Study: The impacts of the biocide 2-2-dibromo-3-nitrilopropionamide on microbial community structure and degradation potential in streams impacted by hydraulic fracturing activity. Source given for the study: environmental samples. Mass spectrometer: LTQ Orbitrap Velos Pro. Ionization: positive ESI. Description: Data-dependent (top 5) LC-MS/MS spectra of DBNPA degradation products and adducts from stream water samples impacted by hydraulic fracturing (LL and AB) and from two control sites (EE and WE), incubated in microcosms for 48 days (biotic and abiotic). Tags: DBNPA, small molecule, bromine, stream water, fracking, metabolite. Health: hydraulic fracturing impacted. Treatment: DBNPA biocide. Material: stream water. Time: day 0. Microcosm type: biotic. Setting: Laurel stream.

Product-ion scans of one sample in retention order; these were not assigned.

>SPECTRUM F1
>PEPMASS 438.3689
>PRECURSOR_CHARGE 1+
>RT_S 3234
(177.1639;21)
(195.1744;26)
(209.1650;61)
(212.2010;8)
(227.1755;30)
(322.2377;100)
(337.2318;13)
(338.2345;21)
(419.3286;11)
(420.3585;64)

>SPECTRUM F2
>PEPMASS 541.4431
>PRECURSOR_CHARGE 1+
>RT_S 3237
(201.1024;100)
(259.1827;4)
(292.1357;4)
(304.7598;4)
(383.2327;4)
(453.3431;22)
(454.3477;5)
(496.1248;8)
(523.1133;76)
(535.1826;5)

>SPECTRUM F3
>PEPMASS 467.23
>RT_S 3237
(210.1489;4)
(336.2282;7)
(337.2120;16)
(354.2387;18)
(405.2860;32)
(423.2968;8)
(449.0784;5)
(449.3122;100)
(449.3485;16)
(450.2961;3)

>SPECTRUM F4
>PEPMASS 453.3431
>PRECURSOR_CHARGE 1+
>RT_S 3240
(209.1651;23)
(210.1490;7)
(226.1915;11)
(326.2805;3)
(336.2283;20)
(343.3069;3)
(417.3230;5)
(435.3333;100)
(436.3367;22)
(453.3440;12)

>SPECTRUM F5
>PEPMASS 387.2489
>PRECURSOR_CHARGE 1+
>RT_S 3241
(227.1755;3)
(228.1594;2)
(337.2122;34)
(355.2228;30)
(369.2382;100)

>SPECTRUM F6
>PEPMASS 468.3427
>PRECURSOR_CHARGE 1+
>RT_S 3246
(182.1539;15)
(210.1489;67)
(211.1523;55)
(310.2571;26)
(337.2121;24)
(338.2155;42)
(369.2383;47)
(370.2418;96)
(437.3202;100)
(451.3307;54)

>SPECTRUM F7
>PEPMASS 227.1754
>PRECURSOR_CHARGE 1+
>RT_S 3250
(99.8959;3)
(100.1121;4)
(120.0233;8)
(132.8921;3)
(172.1127;3)
(173.1199;16)
(173.8705;3)
(186.1277;46)
(199.1351;6)
(210.1682;100)

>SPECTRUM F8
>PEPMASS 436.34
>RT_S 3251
(209.1649;27)
(210.1489;19)
(210.1682;6)
(226.1914;52)
(227.1948;11)
(326.2803;5)
(336.2281;100)
(337.2315;40)
(417.3224;40)
(418.3257;21)

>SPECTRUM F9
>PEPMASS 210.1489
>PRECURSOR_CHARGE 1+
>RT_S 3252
(100.1120;6)
(111.0440;5)
(126.0913;4)
(128.0707;13)
(139.0866;3)
(140.0707;5)
(164.1434;4)
(166.1590;3)
(182.1539;100)
(192.1383;11)

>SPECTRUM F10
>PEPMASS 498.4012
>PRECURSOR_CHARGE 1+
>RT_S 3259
(216.1244;15)
(284.6848;9)
(291.1943;11)
(391.7454;100)
(392.2471;40)
(392.7487;10)
(454.3510;6)
(481.1039;4)
(481.3044;7)
(481.3416;4)

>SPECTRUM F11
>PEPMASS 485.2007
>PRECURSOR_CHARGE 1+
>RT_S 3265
(225.1639;17)
(243.1744;10)
(260.2010;17)
(278.2115;20)
(351.2432;28)
(369.2536;66)
(387.2642;62)
(405.2746;9)
(449.1801;6)
(467.1902;100)

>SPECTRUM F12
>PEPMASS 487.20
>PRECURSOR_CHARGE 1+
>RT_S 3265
(225.1639;20)
(243.1744;11)
(260.2010;18)
(278.2115;22)
(351.2432;28)
(369.2537;66)
(387.2643;58)
(405.2747;10)
(468.1942;11)
(469.1883;100)

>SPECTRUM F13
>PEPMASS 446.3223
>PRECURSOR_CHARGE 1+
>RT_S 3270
(120.0233;10)
(156.1384;17)
(174.1488;100)
(313.1434;8)
(383.0874;7)
(383.2458;6)
(401.0883;15)
(401.1752;17)
(428.2422;33)
(429.0691;9)

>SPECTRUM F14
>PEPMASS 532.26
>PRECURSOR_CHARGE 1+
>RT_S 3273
(439.0927;12)
(469.2206;14)
(487.1990;100)
(496.0668;3)
(514.1401;4)

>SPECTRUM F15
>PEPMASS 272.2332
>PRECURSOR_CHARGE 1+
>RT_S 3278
(120.0235;9)
(153.0785;16)
(167.0941;33)
(216.9730;10)
(228.0020;10)
(229.9810;41)
(231.9968;18)
(245.0284;56)
(246.0124;100)
(255.1705;23)

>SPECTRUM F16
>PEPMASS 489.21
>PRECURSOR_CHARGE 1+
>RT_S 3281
(245.1902;11)
(262.2167;7)
(353.2590;5)
(371.2696;87)
(389.2800;89)
(390.2835;5)
(407.2905;24)
(453.1935;21)
(470.2098;7)
(471.2041;100)

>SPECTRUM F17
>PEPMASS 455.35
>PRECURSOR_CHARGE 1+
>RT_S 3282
(209.1649;18)
(210.1682;17)
(226.1914;6)
(227.1948;6)
(336.2283;7)
(337.2316;19)
(418.3259;7)
(436.3362;100)
(437.3391;13)
(455.3494;40)

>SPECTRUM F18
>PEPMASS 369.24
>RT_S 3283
(210.1490;10)
(227.1755;4)
(228.1595;5)
(242.1751;6)
(337.2121;100)
(350.0659;5)
(351.0693;25)

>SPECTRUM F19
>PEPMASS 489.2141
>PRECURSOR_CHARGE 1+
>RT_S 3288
(371.2695;34)
(372.2729;62)
(389.2801;57)
(390.2833;86)
(407.2905;18)
(408.2937;23)
(453.1932;8)
(454.1966;13)
(471.2041;68)
(472.2075;100)

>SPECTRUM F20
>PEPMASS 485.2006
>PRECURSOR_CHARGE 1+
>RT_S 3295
(225.1639;17)
(278.2114;20)
(351.2433;26)
(352.2463;30)
(369.2537;48)
(370.2571;50)
(387.2643;44)
(388.2677;43)
(467.1904;100)
(468.1938;91)

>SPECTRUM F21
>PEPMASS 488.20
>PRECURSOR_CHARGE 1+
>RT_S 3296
(225.1639;17)
(278.2115;20)
(351.2432;27)
(352.2463;32)
(369.2536;44)
(370.2571;53)
(387.2643;42)
(388.2676;47)
(469.1880;98)
(470.1918;100)

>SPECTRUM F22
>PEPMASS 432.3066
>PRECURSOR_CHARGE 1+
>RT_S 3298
(291.6833;7)
(320.9188;28)
(322.9163;15)
(386.0862;9)
(387.0908;100)
(387.1945;8)
(396.0502;11)
(411.2296;7)
(414.0801;91)
(423.3538;8)

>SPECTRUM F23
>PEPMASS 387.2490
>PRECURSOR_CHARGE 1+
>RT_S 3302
(210.1490;3)
(227.1755;4)
(228.1594;4)
(242.1751;3)
(337.2121;43)
(355.2227;32)
(369.2381;100)

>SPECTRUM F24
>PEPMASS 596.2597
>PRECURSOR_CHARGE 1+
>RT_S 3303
(251.1045;3)
(367.1516;7)
(417.1441;15)
(459.1549;5)
(473.1701;3)
(477.1649;4)
(491.1808;3)
(515.1808;13)
(533.1912;100)
(551.2017;46)

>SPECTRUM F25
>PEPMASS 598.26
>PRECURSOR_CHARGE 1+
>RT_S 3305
(367.1519;5)
(369.1484;4)
(419.1414;15)
(461.1520;5)
(475.1679;3)
(479.1626;5)
(493.1786;3)
(517.1785;15)
(535.1891;100)
(553.1997;48)

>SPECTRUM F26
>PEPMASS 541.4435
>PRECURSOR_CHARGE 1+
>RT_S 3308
(201.1024;100)
(266.0703;6)
(281.7914;6)
(334.0768;5)
(453.3438;25)
(463.3539;6)
(490.9277;6)
(496.1234;8)
(523.1132;73)
(541.4468;20)

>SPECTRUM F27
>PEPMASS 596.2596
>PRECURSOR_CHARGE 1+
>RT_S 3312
(367.1523;4)
(368.1551;8)
(418.1474;9)
(460.1577;4)
(478.1687;5)
(516.1844;14)
(533.1919;12)
(534.1951;100)
(551.2017;5)
(552.2059;54)

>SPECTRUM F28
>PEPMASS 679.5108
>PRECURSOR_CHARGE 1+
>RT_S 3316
(209.1660;6)
(326.2819;7)
(336.2298;12)
(435.3354;24)
(436.3195;6)
(452.3620;13)
(562.3987;8)
(643.4940;8)
(661.5045;100)
(662.5078;45)

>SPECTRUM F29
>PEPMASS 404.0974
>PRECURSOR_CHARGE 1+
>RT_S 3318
(310.8404;3)
(339.2186;12)
(340.2206;13)
(359.0605;5)
(369.2383;4)
(370.2418;16)
(371.2446;71)
(372.2469;100)
(386.0680;4)
(392.3383;4)

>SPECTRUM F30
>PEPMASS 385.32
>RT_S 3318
(202.0499;2)
(231.8907;2)
(284.1862;3)
(334.7286;4)
(335.7296;2)
(350.0663;4)
(353.2074;7)
(367.0919;8)
(367.2206;3)
(368.0766;100)

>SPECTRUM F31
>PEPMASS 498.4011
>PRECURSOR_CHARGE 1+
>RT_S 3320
(216.1239;22)
(291.1945;12)
(337.2143;14)
(355.2248;17)
(391.7447;100)
(392.2478;27)
(411.1682;20)
(417.7831;9)
(454.3495;29)
(481.3103;12)

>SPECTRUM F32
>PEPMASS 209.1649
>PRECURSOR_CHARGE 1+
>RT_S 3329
(82.0651;3)
(83.0855;4)
(84.0808;3)
(96.0808;5)
(100.1121;100)
(110.0600;11)
(127.0867;62)
(139.0867;98)
(192.1385;6)
(209.1650;3)

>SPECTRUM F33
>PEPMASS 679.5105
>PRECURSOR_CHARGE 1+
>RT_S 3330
(326.2826;8)
(336.2305;13)
(435.3362;25)
(436.3202;8)
(452.3629;16)
(562.3998;10)
(643.4955;10)
(661.5060;100)
(662.5093;37)
(679.5158;46)

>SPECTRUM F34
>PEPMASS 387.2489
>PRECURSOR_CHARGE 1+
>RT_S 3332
(308.2009;4)
(337.2120;4)
(338.2156;19)
(355.2227;7)
(356.2262;23)
(369.2384;17)
(370.2419;100)

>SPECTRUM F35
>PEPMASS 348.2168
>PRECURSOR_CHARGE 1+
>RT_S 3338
(303.0400;27)
(321.0507;100)
(331.0711;21)
(339.2513;5)
(340.2591;7)

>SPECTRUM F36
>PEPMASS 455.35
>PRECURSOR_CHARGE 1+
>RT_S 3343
(209.1650;21)
(210.1488;5)
(210.1683;20)
(226.1914;7)
(227.1949;6)
(336.2282;7)
(337.2317;19)
(418.3258;6)
(436.3363;100)
(437.3393;24)

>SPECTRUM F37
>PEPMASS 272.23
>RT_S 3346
(153.0785;17)
(167.0941;44)
(193.0971;13)
(216.9734;9)
(228.0019;10)
(229.9812;43)
(230.9890;8)
(231.9967;23)
(245.0285;50)
(246.0124;100)

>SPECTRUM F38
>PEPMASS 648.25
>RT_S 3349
(251.1047;4)
(345.1046;2)
(419.1413;2)
(435.1549;7)
(437.1519;13)
(455.1170;2)
(511.1441;4)
(529.1551;5)
(585.1812;11)
(603.1917;100)

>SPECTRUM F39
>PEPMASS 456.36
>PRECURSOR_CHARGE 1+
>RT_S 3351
(209.1650;7)
(210.1683;8)
(228.1747;64)
(245.2013;25)
(338.2346;8)
(355.2381;16)
(435.3333;5)
(437.3393;100)
(438.3431;17)
(456.3585;56)

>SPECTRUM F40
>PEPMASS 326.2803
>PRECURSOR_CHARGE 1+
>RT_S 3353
(100.1120;7)
(182.1539;9)
(199.2168;7)
(209.1649;100)
(210.1489;94)
(227.1753;45)
(262.7128;4)
(308.2697;84)
(309.2547;4)
(309.2732;4)

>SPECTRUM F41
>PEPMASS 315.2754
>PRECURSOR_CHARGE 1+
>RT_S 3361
(102.8996;4)
(126.9785;5)
(130.0420;5)
(181.1015;16)
(194.9678;6)
(198.1278;100)
(227.1758;23)
(228.7566;4)
(278.9766;4)
(305.8258;4)

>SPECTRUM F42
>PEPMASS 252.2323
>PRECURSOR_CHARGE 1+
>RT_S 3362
(95.0855;22)
(121.1012;72)
(133.1012;41)
(135.1169;89)
(147.1169;59)
(149.1325;39)
(161.1325;32)
(165.1273;30)
(217.1951;100)
(235.2056;42)

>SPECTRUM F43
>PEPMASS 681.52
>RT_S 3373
(209.1650;6)
(336.2285;9)
(337.2318;8)
(435.3333;16)
(436.3368;31)
(453.3637;7)
(644.4942;6)
(662.5048;100)
(663.5078;35)
(681.5158;9)

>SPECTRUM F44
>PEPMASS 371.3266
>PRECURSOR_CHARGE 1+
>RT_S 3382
(210.1489;6)
(224.2373;3)
(226.2530;100)
(243.2796;66)
(335.3059;5)
(338.2155;3)
(339.2184;11)
(353.3162;12)
(354.2387;7)
(371.3267;19)

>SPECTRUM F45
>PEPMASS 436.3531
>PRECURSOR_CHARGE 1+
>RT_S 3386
(209.1650;24)
(210.1490;18)
(226.1915;46)
(227.1949;6)
(228.1596;4)
(335.2444;6)
(336.2281;100)
(337.2317;21)
(417.3226;41)
(418.3257;11)

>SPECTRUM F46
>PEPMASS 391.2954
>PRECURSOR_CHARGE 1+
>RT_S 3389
(246.2217;2)
(247.2057;4)
(264.2323;7)
(281.2588;2)
(355.2747;4)
(373.2848;100)
(374.2883;17)
(391.2955;9)

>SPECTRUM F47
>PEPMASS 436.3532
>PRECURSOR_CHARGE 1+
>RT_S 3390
(209.1650;16)
(210.1682;19)
(211.1522;15)
(226.1915;38)
(227.1948;39)
(336.2282;38)
(337.2317;100)
(338.2345;48)
(418.3257;42)
(419.3282;27)

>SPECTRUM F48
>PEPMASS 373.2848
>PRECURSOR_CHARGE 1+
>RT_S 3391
(177.1275;5)
(229.1952;20)
(246.2217;28)
(247.2056;62)
(264.2322;100)
(303.2066;6)
(337.2122;12)
(355.2228;26)
(355.2744;39)
(373.2849;25)

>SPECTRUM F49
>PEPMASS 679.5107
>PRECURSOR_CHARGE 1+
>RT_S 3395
(326.2826;7)
(336.2304;12)
(435.3362;22)
(436.3199;6)
(452.3628;14)
(562.3998;9)
(643.4952;8)
(661.5057;100)
(662.5092;28)
(679.5158;9)

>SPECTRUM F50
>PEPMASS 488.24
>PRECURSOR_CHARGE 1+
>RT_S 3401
(179.0648;39)
(201.1122;59)
(215.1278;32)
(275.1490;50)
(327.1380;31)
(369.1485;89)
(388.0941;29)
(425.1749;100)
(443.1855;77)
(470.0184;47)

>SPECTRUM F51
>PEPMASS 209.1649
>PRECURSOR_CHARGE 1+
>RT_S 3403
(82.0650;3)
(83.0854;6)
(84.0807;2)
(96.0807;6)
(100.1121;99)
(110.0600;12)
(127.0867;66)
(139.0866;100)
(192.1383;6)
(209.1647;2)

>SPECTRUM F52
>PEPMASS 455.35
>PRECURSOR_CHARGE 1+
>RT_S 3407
(209.1650;19)
(210.1683;17)
(226.1915;6)
(227.1949;6)
(336.2283;6)
(337.2317;19)
(418.3260;6)
(436.3362;100)
(437.3392;16)
(455.3497;10)

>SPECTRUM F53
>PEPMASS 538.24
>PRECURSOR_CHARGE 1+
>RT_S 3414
(233.1386;9)
(271.0679;11)
(289.1645;11)
(325.1414;17)
(327.1383;18)
(345.1042;11)
(363.1150;16)
(419.1413;19)
(437.1522;18)
(493.1783;100)

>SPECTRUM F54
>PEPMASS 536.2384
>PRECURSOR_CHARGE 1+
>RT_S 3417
(241.0835;7)
(325.1418;9)
(326.1452;16)
(362.1220;13)
(400.1381;7)
(418.1476;15)
(436.1583;17)
(491.1819;10)
(492.1844;100)
(519.0730;9)

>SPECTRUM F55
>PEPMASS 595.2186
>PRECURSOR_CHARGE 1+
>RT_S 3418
(502.1034;15)
(505.1032;11)
(550.1609;100)
(577.1501;3)

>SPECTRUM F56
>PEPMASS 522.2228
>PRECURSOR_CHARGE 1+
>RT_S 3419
(209.0580;5)
(293.1152;19)
(311.1263;3)
(343.1075;5)
(395.3427;4)
(459.1552;100)
(477.1663;18)
(503.3966;5)
(504.3962;9)
(505.1013;4)

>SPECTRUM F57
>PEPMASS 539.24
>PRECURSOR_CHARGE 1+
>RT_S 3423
(355.2380;16)
(364.1176;14)
(393.2864;29)
(420.1439;15)
(438.1565;19)
(471.3744;17)
(494.1813;100)
(503.3954;55)
(521.0968;21)
(521.4058;47)

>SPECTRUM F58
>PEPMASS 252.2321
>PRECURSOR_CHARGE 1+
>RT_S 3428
(95.0855;25)
(121.1012;75)
(133.1012;38)
(135.1169;94)
(147.1169;56)
(149.1324;34)
(161.1325;38)
(165.1274;38)
(217.1951;100)
(235.2057;46)

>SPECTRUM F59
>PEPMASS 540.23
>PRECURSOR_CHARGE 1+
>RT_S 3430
(179.0653;16)
(243.0817;11)
(253.1025;41)
(273.0656;14)
(327.1391;45)
(347.1024;13)
(365.1125;18)
(421.1389;18)
(439.1503;17)
(495.1771;100)

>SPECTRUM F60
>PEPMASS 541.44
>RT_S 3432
(201.1024;88)
(253.1019;21)
(254.1049;23)
(327.1384;19)
(328.1417;34)
(422.1416;15)
(440.1527;14)
(496.1787;100)
(513.0712;14)
(523.1136;46)

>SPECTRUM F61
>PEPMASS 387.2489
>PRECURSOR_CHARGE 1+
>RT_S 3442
(337.2117;4)
(338.2155;21)
(355.2228;8)
(356.2262;28)
(369.2383;22)
(370.2419;100)

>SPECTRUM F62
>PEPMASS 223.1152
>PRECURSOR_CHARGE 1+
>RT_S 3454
(151.0577;6)
(163.0576;100)
(172.1247;12)
(177.0733;31)
(205.1046;70)

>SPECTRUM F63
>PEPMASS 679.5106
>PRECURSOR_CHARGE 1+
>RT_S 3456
(326.2818;7)
(336.2297;11)
(435.3352;21)
(436.3190;6)
(452.3618;13)
(562.3987;8)
(643.4937;8)
(661.5042;100)
(662.5078;27)
(679.5142;8)

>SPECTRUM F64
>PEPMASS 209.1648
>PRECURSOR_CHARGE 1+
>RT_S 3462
(82.0651;3)
(83.0855;4)
(96.0807;4)
(100.1121;89)
(110.0600;10)
(122.0602;2)
(127.0867;59)
(139.0867;100)
(192.1384;7)
(209.1651;2)

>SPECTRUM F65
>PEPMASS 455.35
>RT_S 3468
(209.1650;19)
(210.1682;18)
(211.1522;5)
(226.1914;6)
(227.1948;6)
(336.2283;7)
(337.2316;18)
(418.3259;6)
(436.3362;100)
(437.3392;18)

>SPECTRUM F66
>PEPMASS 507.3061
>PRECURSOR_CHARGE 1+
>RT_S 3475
(168.1745;13)
(177.1636;7)
(195.1742;7)
(209.1648;9)
(294.2412;6)
(295.2372;15)
(322.2374;27)
(438.3690;100)
(439.3721;25)
(489.3910;7)

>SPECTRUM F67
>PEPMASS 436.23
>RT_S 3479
(209.1650;22)
(210.1490;16)
(226.1914;46)
(228.1595;5)
(309.2538;3)
(335.2444;6)
(336.2281;100)
(337.2316;4)
(417.3225;38)
(418.3258;3)

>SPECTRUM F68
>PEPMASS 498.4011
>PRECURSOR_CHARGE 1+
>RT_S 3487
(132.1453;4)
(200.8959;4)
(216.1232;6)
(280.9539;4)
(284.6842;12)
(291.1930;6)
(391.7451;78)
(406.4720;4)
(453.3456;100)
(480.1319;7)

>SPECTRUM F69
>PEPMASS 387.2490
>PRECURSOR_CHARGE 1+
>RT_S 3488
(227.1755;3)
(228.1594;3)
(242.1752;2)
(337.2121;36)
(355.2228;31)
(369.2382;100)
(372.0739;3)

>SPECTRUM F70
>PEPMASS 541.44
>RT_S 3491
(201.1032;100)
(222.9359;2)
(308.9248;2)
(337.1385;2)
(382.9799;3)
(453.3445;15)
(465.4406;3)
(496.1222;4)
(513.0733;4)
(523.1155;52)

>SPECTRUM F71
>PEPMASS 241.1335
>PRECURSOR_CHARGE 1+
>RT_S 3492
(91.0542;80)
(106.0652;4)
(108.0808;8)
(120.0237;4)
(120.0808;100)
(146.0603;3)
(163.0866;52)
(181.1013;13)
(222.9929;4)
(223.1441;3)

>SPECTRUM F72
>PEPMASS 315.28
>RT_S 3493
(106.0651;14)
(120.0235;10)
(166.0775;11)
(179.0849;7)
(181.1013;100)
(182.1046;9)
(198.1278;42)
(223.1229;12)
(227.1752;9)
(234.1774;5)

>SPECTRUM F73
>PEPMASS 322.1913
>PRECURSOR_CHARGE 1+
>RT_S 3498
(100.1120;12)
(176.1434;9)
(195.0917;16)
(241.0734;2)
(251.0340;5)
(294.1964;7)
(295.0237;7)
(303.0400;9)
(304.0241;100)
(322.1914;50)

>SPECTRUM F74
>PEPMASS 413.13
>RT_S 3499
(120.0237;5)
(175.0025;4)
(323.0810;5)
(341.0921;7)
(368.0766;51)
(385.0544;5)
(394.0826;8)
(395.0663;100)
(395.1243;29)
(396.0695;21)

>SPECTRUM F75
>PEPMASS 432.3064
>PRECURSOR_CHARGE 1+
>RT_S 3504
(120.0236;7)
(208.9535;5)
(320.9193;26)
(322.9162;18)
(349.7665;5)
(387.0900;10)
(387.1780;6)
(414.0802;100)
(418.0876;6)
(423.0985;4)

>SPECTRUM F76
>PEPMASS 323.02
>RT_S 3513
(213.0547;4)
(251.0339;12)
(295.0237;18)
(304.0241;100)
(305.0275;25)
(323.0185;13)

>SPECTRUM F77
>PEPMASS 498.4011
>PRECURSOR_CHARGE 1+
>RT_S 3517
(216.1231;14)
(291.1937;10)
(298.2009;3)
(391.7437;100)
(392.2455;43)
(392.7470;10)
(404.7518;2)
(432.7831;5)

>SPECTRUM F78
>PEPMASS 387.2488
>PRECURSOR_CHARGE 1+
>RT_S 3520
(120.0236;2)
(337.2115;4)
(338.2156;19)
(355.2227;9)
(356.2262;27)
(369.2385;22)
(370.2419;100)

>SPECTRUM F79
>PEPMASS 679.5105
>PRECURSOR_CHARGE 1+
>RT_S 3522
(326.2822;6)
(336.2301;11)
(435.3357;20)
(436.3195;6)
(452.3623;12)
(562.3994;8)
(643.4945;8)
(661.5051;100)
(662.5087;24)
(679.5151;7)

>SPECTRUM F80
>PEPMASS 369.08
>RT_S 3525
(210.1489;10)
(227.1754;3)
(228.1595;5)
(242.1751;6)
(324.3262;7)
(337.2122;100)
(350.0659;88)
(351.0693;45)

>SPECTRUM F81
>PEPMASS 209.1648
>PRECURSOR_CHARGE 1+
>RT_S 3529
(82.0651;3)
(83.0855;5)
(96.0808;5)
(100.1121;82)
(110.0600;9)
(127.0867;55)
(135.0804;4)
(139.0867;100)
(192.1383;5)
(209.1649;4)

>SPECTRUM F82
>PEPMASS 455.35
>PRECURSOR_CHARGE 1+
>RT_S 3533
(209.1650;18)
(210.1683;19)
(211.1522;4)
(226.1915;6)
(227.1948;6)
(336.2282;6)
(337.2316;19)
(418.3259;6)
(436.3362;100)
(437.3393;18)

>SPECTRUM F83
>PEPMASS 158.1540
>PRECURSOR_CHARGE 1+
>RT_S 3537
(53.0822;4)
(60.9177;4)
(71.1002;4)
(102.9629;4)
(103.0947;100)
(111.0469;4)
(116.1071;21)
(120.0235;12)
(131.0853;4)
(150.8351;4)

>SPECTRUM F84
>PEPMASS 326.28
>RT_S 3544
(182.1541;2)
(209.1649;28)
(210.1489;24)
(227.1755;12)
(294.2063;100)
(308.2696;25)

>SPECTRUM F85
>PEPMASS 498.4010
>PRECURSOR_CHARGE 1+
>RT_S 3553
(165.1106;4)
(279.9299;4)
(343.0899;4)
(391.7451;48)
(453.1230;23)
(453.3452;100)
(492.5928;4)

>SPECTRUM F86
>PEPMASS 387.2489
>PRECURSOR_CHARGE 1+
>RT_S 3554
(227.1755;3)
(228.1594;2)
(337.2122;32)
(355.2228;30)
(369.2382;100)

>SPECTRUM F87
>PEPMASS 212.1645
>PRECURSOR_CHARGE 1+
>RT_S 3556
(85.0647;6)
(110.0601;3)
(166.1591;21)
(184.1696;100)
(194.1540;30)

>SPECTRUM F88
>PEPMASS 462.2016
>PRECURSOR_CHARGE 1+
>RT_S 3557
(149.0364;8)
(177.0677;16)
(215.1279;8)
(233.0940;20)
(251.1046;54)
(269.0706;12)
(333.0866;8)
(343.1073;18)
(361.1181;14)
(417.1443;100)

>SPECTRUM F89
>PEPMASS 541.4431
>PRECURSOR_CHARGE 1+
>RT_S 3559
(201.1023;100)
(343.3004;4)
(347.9125;4)
(453.3442;32)
(496.1234;6)
(497.0737;5)
(513.0714;12)
(514.1043;5)
(523.1136;48)
(524.1210;8)

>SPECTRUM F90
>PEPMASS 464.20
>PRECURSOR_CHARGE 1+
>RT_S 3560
(177.0677;8)
(179.0648;8)
(233.0939;9)
(235.0910;8)
(251.1046;28)
(253.1016;26)
(271.0677;14)
(345.1042;20)
(363.1146;13)
(419.1412;100)

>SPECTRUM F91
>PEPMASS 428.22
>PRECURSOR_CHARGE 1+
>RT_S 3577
(141.0911;85)
(149.0178;23)
(151.0336;30)
(165.0493;23)
(177.0491;27)
(179.0647;100)
(221.0751;25)
(225.0700;21)
(235.0906;20)
(253.1014;17)

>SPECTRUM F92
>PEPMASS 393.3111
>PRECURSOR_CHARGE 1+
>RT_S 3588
(231.2108;3)
(249.2214;2)
(266.2479;7)
(357.2904;8)
(358.2937;2)
(375.3006;100)
(376.3039;31)
(393.3110;3)

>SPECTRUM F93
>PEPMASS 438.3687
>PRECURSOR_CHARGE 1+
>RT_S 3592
(202.0498;11)
(393.3111;9)
(394.1399;17)
(394.3145;100)
(395.0656;6)
(412.0706;7)
(412.0945;56)
(421.2699;6)
(422.1136;43)
(422.1706;6)

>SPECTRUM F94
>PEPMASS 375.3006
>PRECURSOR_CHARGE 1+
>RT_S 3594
(179.1431;3)
(231.2107;22)
(248.2374;4)
(249.2214;50)
(266.2477;100)
(291.2066;4)
(305.2223;6)
(357.2900;39)
(375.3007;7)

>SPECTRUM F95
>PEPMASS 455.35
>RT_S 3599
(209.1651;19)
(210.1490;4)
(210.1684;19)
(226.1915;6)
(227.1950;6)
(336.2284;6)
(337.2318;18)
(418.3261;6)
(436.3364;100)
(437.3394;19)

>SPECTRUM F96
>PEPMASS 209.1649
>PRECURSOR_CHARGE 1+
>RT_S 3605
(83.0855;5)
(84.0808;3)
(96.0808;4)
(100.1121;82)
(110.0600;10)
(122.0601;3)
(127.0867;66)
(135.0805;8)
(139.0867;100)
(192.1385;6)

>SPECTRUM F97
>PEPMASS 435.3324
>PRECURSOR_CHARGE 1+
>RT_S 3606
(209.1649;25)
(210.1489;18)
(210.1683;6)
(226.1915;49)
(227.1949;10)
(326.2804;6)
(336.2281;100)
(337.2316;39)
(417.3224;38)
(418.3258;18)

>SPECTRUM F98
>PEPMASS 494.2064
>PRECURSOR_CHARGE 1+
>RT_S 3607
(208.7758;3)
(277.3206;3)
(369.6915;3)
(393.0882;11)
(431.1616;7)
(449.0995;42)
(449.1506;100)
(463.0924;2)
(476.1227;5)
(481.9012;3)

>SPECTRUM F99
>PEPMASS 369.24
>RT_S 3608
(210.1489;9)
(227.1755;4)
(228.1594;5)
(242.1751;7)
(324.3261;14)
(337.2121;100)
(350.0660;4)
(351.0693;29)

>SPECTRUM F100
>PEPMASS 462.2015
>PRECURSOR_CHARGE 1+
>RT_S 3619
(163.0521;5)
(175.0521;18)
(177.0678;100)
(233.0940;10)
(251.1046;19)
(269.0706;6)
(287.0812;11)
(343.1073;8)
(361.1180;17)
(417.1443;68)

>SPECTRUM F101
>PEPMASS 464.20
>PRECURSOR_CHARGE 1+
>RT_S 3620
(175.0521;13)
(177.0491;10)
(177.0678;75)
(179.0648;70)
(251.1047;14)
(253.1015;12)
(289.0781;18)
(345.1044;11)
(363.1147;24)
(419.1412;100)

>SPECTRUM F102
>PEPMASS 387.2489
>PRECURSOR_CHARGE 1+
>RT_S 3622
(227.1755;3)
(228.1595;2)
(337.2122;29)
(355.2228;30)
(369.2382;100)

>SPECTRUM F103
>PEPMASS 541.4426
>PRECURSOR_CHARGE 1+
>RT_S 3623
(201.1023;100)
(208.8074;2)
(253.8813;2)
(352.4150;2)
(363.0456;3)
(453.3434;15)
(496.1228;5)
(513.0692;3)
(523.1138;50)
(524.1208;5)

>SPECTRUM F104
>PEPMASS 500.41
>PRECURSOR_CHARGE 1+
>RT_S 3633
(177.0678;8)
(289.0786;12)
(392.7487;9)
(406.7384;6)
(409.9681;8)
(432.7204;6)
(444.9403;6)
(453.3327;7)
(455.1178;100)
(482.8586;7)

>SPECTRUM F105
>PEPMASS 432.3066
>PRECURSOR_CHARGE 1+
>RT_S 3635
(220.0497;12)
(320.9185;3)
(369.2272;4)
(387.0911;14)
(387.1797;39)
(404.0718;9)
(409.0826;9)
(414.0800;12)
(418.0873;100)
(419.0905;14)

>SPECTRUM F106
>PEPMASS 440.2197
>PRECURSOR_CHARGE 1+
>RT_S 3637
(202.0499;20)
(331.0717;5)
(366.0872;7)
(394.0821;13)
(395.0662;22)
(395.1241;37)
(412.0938;100)
(413.0767;65)
(422.1136;75)
(423.1172;17)

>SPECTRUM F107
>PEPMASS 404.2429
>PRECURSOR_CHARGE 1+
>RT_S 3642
(283.0967;11)
(285.1129;26)
(303.1226;100)
(313.1068;95)
(331.1174;72)
(357.1352;11)
(377.1596;13)
(387.0985;12)
(387.1453;32)
(387.2645;20)

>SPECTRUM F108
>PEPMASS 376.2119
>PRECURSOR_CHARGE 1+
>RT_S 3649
(179.1431;3)
(231.2108;19)
(248.2374;4)
(249.2214;50)
(250.2247;3)
(266.2478;100)
(267.2513;7)
(305.2223;3)
(357.2901;29)
(358.2926;2)

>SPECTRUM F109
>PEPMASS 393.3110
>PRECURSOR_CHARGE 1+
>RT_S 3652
(231.2108;3)
(249.2215;2)
(266.2479;7)
(305.2224;2)
(357.2904;8)
(358.2938;2)
(375.3007;100)
(376.3040;31)
(393.3110;2)

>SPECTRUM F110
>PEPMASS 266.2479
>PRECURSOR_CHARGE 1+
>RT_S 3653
(121.1012;11)
(147.1169;17)
(149.1325;19)
(161.1325;16)
(167.1431;9)
(175.1481;10)
(179.1431;30)
(231.2107;51)
(248.2374;12)
(249.2213;100)

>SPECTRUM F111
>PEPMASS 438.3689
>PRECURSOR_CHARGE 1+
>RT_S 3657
(202.0498;5)
(393.3112;12)
(394.0827;4)
(394.1400;8)
(394.3145;100)
(395.0667;2)
(412.0711;3)
(412.0948;23)
(422.1136;20)
(422.1707;5)

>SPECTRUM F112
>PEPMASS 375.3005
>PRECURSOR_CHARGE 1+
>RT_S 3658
(179.1431;2)
(231.2108;22)
(248.2374;5)
(249.2214;49)
(266.2478;100)
(291.2066;4)
(305.2223;6)
(357.2900;42)
(375.3005;6)

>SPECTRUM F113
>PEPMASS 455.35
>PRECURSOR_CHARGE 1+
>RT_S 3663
(209.1649;21)
(210.1488;5)
(210.1682;20)
(226.1913;7)
(227.1947;7)
(336.2281;7)
(337.2316;20)
(418.3257;6)
(436.3361;100)
(437.3391;23)

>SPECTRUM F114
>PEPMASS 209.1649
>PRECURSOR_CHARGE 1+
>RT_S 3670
(82.0650;4)
(83.0854;6)
(96.0807;5)
(100.1121;100)
(110.0601;10)
(122.0599;3)
(127.0866;63)
(135.0805;14)
(139.0866;100)
(192.1382;6)

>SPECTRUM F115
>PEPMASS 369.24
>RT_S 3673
(210.1489;9)
(227.1755;4)
(228.1595;5)
(242.1751;6)
(324.3261;15)
(337.2122;100)
(351.0694;25)

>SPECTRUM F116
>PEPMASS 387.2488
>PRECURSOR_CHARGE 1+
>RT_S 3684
(227.1755;3)
(337.2122;32)
(355.2229;31)
(369.2382;100)

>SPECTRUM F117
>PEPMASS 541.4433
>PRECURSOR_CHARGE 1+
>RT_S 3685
(190.9637;7)
(201.1023;100)
(328.2031;6)
(337.2045;7)
(453.3432;61)
(495.3890;10)
(496.1211;7)
(496.3919;81)
(523.1132;68)
(524.1189;6)

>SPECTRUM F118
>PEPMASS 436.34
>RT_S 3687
(209.1649;24)
(210.1489;17)
(210.1682;7)
(211.1522;5)
(226.1914;52)
(227.1948;16)
(336.2281;100)
(337.2316;54)
(417.3224;33)
(418.3258;25)
